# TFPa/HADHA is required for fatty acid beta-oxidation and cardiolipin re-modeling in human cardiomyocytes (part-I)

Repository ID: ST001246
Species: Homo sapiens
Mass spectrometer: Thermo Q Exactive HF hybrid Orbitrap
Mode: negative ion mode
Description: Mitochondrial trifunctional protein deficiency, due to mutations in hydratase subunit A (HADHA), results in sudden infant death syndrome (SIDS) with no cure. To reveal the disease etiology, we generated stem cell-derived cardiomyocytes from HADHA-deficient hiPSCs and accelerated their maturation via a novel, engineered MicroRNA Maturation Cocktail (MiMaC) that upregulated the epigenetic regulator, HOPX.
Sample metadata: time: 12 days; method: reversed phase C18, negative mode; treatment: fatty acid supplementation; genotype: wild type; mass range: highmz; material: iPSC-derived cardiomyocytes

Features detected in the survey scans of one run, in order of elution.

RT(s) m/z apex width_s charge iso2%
370 1505.200 6.1e4 4 - -
370 1580.083 4.3e4 6 - -
370 1574.193 3.5e4 3 - -
370 1598.073 3.4e4 6 - -
370 1489.894 3.2e4 2 - -
370 1280.087 3.1e4 3 1 50
370 1575.081 2.5e4 3 1 -
370 1583.088 2.0e4 3 - -
370 1588.081 8.4e4 4 1 26
370 1594.099 7.9e4 5 1 103
370 1491.342 3.8e4 4 1 -
370 1576.204 3.6e4 4 - -
370 1499.350 2.3e4 2 - -
370 1243.871 1.8e4 3 - -
370 1316.089 1.8e4 4 - -
370 1357.953 1.7e4 5 - -
370 1578.209 1.7e4 3 - -
370 1510.195 4.0e4 3 - -
370 1483.093 1.8e4 3 - -
371 1581.086 4.2e4 5 - -
371 1490.897 2.8e4 3 - -
371 1537.122 2.5e4 3 - -
371 1479.986 2.2e4 18 - -
371 1511.204 1.7e4 1 - -
371 1502.188 1.0e5 3 1 -
371 1336.104 1.0e5 3 1 39
371 1344.118 8.4e4 3 1 48
371 1490.339 3.7e4 4 - -
371 1612.156 2.6e4 7 - -
371 1463.129 2.5e4 5 - -
371 1279.997 1.9e4 17 - -
371 1489.115 1.8e4 2 - -
371 1509.191 6.6e4 3 - -
371 1294.104 5.0e4 2 1 46
371 1535.194 3.7e4 4 - -
371 1399.093 2.9e4 5 1 -
371 1358.957 1.7e4 2 - -
372 1391.092 7.2e4 4 1 59
372 1597.085 6.5e4 6 - -
372 1591.180 6.3e4 5 1 -
372 1584.204 5.5e4 5 1 38
372 1582.084 2.6e4 5 - -
372 1586.118 2.5e4 4 1 -
372 1607.080 2.5e4 4 1 -
372 1511.113 2.2e4 3 - -
372 1360.114 1.9e4 3 1 -
372 1244.873 1.8e4 3 - -
372 1470.070 1.7e4 3 - -
372 1466.867 1.7e4 5 - -
372 1477.876 7.1e4 5 1 40
372 1562.113 5.6e4 4 - -
372 1593.199 4.1e4 7 1 -
372 1535.103 3.2e4 6 - -
372 1670.088 2.6e4 5 1 -
372 1620.120 2.6e4 1 1 -
372 1385.868 2.2e4 3 - -
372 1557.090 2.0e4 7 - -
372 1662.094 1.9e4 2 - -
372 1496.836 1.8e4 4 - -
372 1329.857 1.7e4 1 - -
372 1543.124 5.3e4 2 - -
372 1376.835 4.1e4 4 - -
372 1601.165 2.6e4 4 - -
372 1269.831 1.7e4 2 - -
373 1588.127 5.7e4 2 1 -
373 1545.230 2.8e4 3 1 -
373 1666.198 1.9e4 3 - -
373 1563.119 5.3e4 3 1 -
373 1606.083 3.8e4 4 - -
373 1543.220 3.7e4 2 - -
373 1400.852 9.9e4 3 1 11
373 1403.840 7.3e4 3 1 47
373 1452.864 4.6e4 4 - -
373 1555.125 4.6e4 4 - -
373 1216.786 4.3e4 15 1 -
373 1449.847 4.2e4 4 1 -
373 1628.112 2.4e4 3 1 -
373 1622.106 2.2e4 2 1 46
373 1557.227 2.1e4 7 - -
373 1495.834 1.9e4 4 - -
373 1608.099 1.8e4 2 1 -
373 1417.856 1.2e5 4 1 -
373 1438.850 6.6e4 4 1 -
373 1575.247 6.1e4 2 1 -
373 1453.837 4.2e4 3 1 -
373 1331.816 2.2e4 3 1 -
373 1379.830 2.2e4 3 1 -
374 1423.827 3.2e4 2 1 40
374 1437.846 9.2e4 3 - -
374 1391.840 8.7e4 3 1 35
374 1377.824 6.4e4 4 1 -
374 1577.253 6.1e4 2 1 34
374 1451.860 5.7e4 4 - -
374 1554.124 4.9e4 4 - -
374 1631.103 3.2e4 3 - -
374 1565.130 3.1e4 4 - -
374 1614.146 2.4e4 2 - -
374 1394.816 2.4e4 3 - -
374 1469.820 1.8e4 2 - -
374 1427.818 3.0e4 3 1 73
374 1455.837 2.5e4 4 1 33
374 1570.238 1.7e4 2 - -
374 1638.124 1.7e4 2 - -
374 1583.257 2.9e4 2 1 49
374 1552.219 2.7e4 3 1 47
374 1211.750 2.6e4 4 - -
374 1367.796 1.9e4 2 1 -
374 1583.247 3.7e4 3 1 39
374 1632.103 2.6e4 2 - -
375 1601.269 2.7e4 3 1 71
375 1212.753 1.7e4 4 - -
376 1361.869 2.5e4 5 1 -
377 1691.275 1.8e4 2 1 69
377 1609.266 7.9e4 2 1 57
377 1540.156 1.7e4 2 - -
377 1606.167 1.9e4 6 - -
378 1619.224 2.7e4 4 - -
378 1612.078 2.1e4 6 - -
378 1571.124 1.8e4 5 - -
378 1596.127 9.0e4 4 1 80
378 1638.096 8.4e4 5 1 104
378 1602.224 7.4e4 3 1 61
378 1586.244 6.7e4 2 1 61
378 1643.132 6.6e4 5 - -
378 1620.126 4.8e4 4 1 77
378 1566.184 4.4e4 4 - -
378 1531.123 3.5e4 4 - -
378 1614.095 3.4e4 6 1 -
378 1624.197 3.3e4 5 1 -
378 1590.100 3.0e4 5 1 -
378 1645.130 2.6e4 5 1 -
378 1396.147 2.3e4 3 1 38
378 1539.166 2.3e4 1 - -
378 1370.133 2.2e4 3 1 41
378 1607.171 2.2e4 6 - -
378 1745.147 2.1e4 5 - -
378 1635.195 2.1e4 5 - -
378 1681.098 1.9e4 4 1 41
378 1503.086 1.9e4 5 - -
378 1740.134 1.9e4 4 - -
378 1633.085 1.7e4 4 1 -
378 1664.138 9.6e4 5 1 79
378 1659.116 2.1e4 4 1 -
378 1572.134 9.9e4 6 1 -
378 1649.126 4.4e4 4 1 -
378 1626.195 2.8e4 4 1 -
379 1536.159 6.7e4 4 1 -
379 1530.117 3.2e4 5 - -
379 1287.861 2.8e4 5 1 42
379 1678.103 2.3e4 4 1 71
379 1730.125 2.1e4 5 - -
379 1616.107 2.0e4 5 - -
379 1623.142 1.9e4 5 - -
379 1648.124 4.6e4 4 - -
379 1557.917 2.1e4 2 1 -
380 1539.185 3.0e4 3 - -
380 1731.130 2.4e4 4 - -
380 1529.106 1.9e4 4 - -
380 1627.215 1.8e4 1 1 -
380 1725.111 1.7e4 4 - -
380 1674.088 1.7e4 4 - -
380 1662.143 1.2e5 4 1 -
380 1656.127 7.4e4 4 1 59
380 1425.113 6.6e4 3 1 57
380 1644.131 5.2e4 5 - -
380 1568.111 4.3e4 5 1 74
380 1632.198 4.2e4 3 1 72
380 1538.154 3.5e4 5 - -
380 1422.166 3.3e4 2 1 50
380 1540.210 3.1e4 4 1 -
380 1738.125 3.1e4 4 1 -
380 1953.381 3.0e4 3 1 83
380 1347.889 2.6e4 3 1 -
380 1277.892 2.2e4 3 1 62
380 1601.172 2.2e4 5 - -
380 1617.111 2.2e4 5 - -
380 1497.154 2.0e4 3 - -
380 1579.232 2.0e4 4 - -
380 1558.396 1.9e4 3 1 -
380 1507.132 6.5e4 3 - -
380 1636.122 3.7e4 3 1 -
380 1595.184 3.5e4 4 - -
380 1744.143 2.1e4 4 - -
380 1704.131 1.7e4 4 - -
380 1211.780 1.7e4 3 - -
381 1608.190 1.0e5 3 1 -
381 1585.159 6.8e4 4 1 -
381 1594.185 3.6e4 3 - -
381 1209.776 2.3e4 4 - -
381 1611.178 4.8e4 3 - -
381 1613.077 2.5e4 6 - -
381 1210.783 1.8e4 3 - -
381 1618.221 9.8e4 3 1 54
381 1500.176 9.6e4 4 1 50
381 1610.192 6.6e4 3 - -
381 1612.187 2.8e4 4 1 -
381 1994.357 2.7e4 3 1 91
381 1592.212 2.5e4 3 1 -
381 1676.191 2.2e4 3 1 67
381 1518.191 2.1e4 4 1 41
